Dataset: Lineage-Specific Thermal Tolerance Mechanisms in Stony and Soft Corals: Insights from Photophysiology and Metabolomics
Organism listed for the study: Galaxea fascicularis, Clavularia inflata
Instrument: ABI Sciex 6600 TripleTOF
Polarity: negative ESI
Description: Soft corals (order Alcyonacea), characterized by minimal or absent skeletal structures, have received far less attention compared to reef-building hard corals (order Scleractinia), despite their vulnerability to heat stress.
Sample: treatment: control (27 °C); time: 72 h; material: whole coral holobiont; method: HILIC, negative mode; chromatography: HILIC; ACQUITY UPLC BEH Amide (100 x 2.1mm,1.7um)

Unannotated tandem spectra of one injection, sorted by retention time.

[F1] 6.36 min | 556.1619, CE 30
m/z: 152.9957, 214.0473
rel_int: 4, 100

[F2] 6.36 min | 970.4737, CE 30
m/z: 952.4545, 952.4955, 970.4826
rel_int: 7, 3, 100

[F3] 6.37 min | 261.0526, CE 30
m/z: 87.0106, 99.0100, 125.0202, 135.0566, 173.0876
rel_int: 71, 95, 64, 22, 100

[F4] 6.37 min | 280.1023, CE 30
m/z: 59.0178, 72.9951, 114.0554, 132.0701, 144.0698, 147.0287, 208.0749, 208.0834
rel_int: 22, 62, 46, 100, 35, 53, 21, 63

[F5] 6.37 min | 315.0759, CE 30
m/z: 61.9902, 93.0163, 102.0533, 116.9259, 128.0332, 135.0306, 146.0455, 147.0435, 161.0306, 168.0277, 169.0953, 255.2334
rel_int: 5, 4, 36, 5, 63, 16, 100, 16, 17, 64, 12, 86

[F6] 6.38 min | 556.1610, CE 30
m/z: 214.0472
rel_int: 100

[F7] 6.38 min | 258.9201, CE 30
m/z: 59.0152, 96.9627, 114.9678, 240.9105
rel_int: 72, 61, 100, 48

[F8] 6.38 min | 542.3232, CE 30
m/z: 179.0564, 542.3161
rel_int: 3, 100

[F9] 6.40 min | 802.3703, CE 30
m/z: 784.3237, 802.3746
rel_int: 3, 100

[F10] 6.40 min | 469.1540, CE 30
m/z: 61.9882, 242.1523
rel_int: 76, 100

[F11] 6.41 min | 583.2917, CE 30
m/z: 141.0184, 419.0410, 556.2669, 556.2910, 583.2939
rel_int: 17, 16, 70, 72, 100

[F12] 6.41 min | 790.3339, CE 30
m/z: 746.3023, 772.3702, 790.3406
rel_int: 16, 12, 100
